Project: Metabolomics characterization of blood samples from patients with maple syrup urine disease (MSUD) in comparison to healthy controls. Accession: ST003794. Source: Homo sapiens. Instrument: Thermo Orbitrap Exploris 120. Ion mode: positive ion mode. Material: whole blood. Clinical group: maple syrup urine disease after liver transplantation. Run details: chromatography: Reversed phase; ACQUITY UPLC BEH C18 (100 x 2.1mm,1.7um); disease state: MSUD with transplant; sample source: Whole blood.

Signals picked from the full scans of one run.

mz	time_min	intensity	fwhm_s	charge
305.9698	0.42	2.7e5	2	-
127.0241	0.42	2.7e5	3	-
418.9136	0.42	2.6e5	2	-
512.8865	0.42	2.5e5	2	-
91.0276	0.42	2.3e5	1	-
426.9007	0.42	2.2e5	2	-
513.8872	0.42	2.1e5	1	-
284.9255	0.42	2.1e5	2	-
458.8560	0.42	2.0e5	1	-
328.8981	0.42	2.0e5	2	-
403.9373	0.42	2.0e5	1	-
382.9286	0.42	1.9e5	2	-
194.9812	0.42	1.7e5	3	-
268.9480	0.42	1.6e5	2	-
528.8638	0.42	1.4e5	2	-
251.9233	0.42	1.3e5	2	-
496.9087	0.42	1.1e5	1	-
258.9633	0.42	1.1e5	2	-
92.5224	0.42	1.1e5	2	-
116.0708	0.43	5.5e5	2	-
130.0864	0.43	4.7e5	2	-
364.9191	0.43	4.6e5	2	-
398.9058	0.43	4.0e5	2	1
442.8784	0.43	3.7e5	2	1
238.9542	0.43	2.4e5	1	-
306.9665	0.43	2.4e5	2	-
215.0877	0.43	2.3e5	2	-
312.9206	0.43	1.8e5	2	-
231.2179	0.43	1.6e5	2	-
274.9924	0.43	1.6e5	2	-
348.9059	0.43	1.5e5	2	-
289.9568	0.43	1.4e5	2	-
81.0143	0.43	1.3e5	3	-
259.9747	0.43	1.1e5	2	-
383.9294	0.43	9.7e4	2	-
268.9605	0.44	6.5e5	1	-
284.9341	0.44	6.4e5	1	-
266.9277	0.44	2.5e5	1	-
300.9117	0.44	2.4e5	1	-
286.9318	0.44	2.3e5	1	-
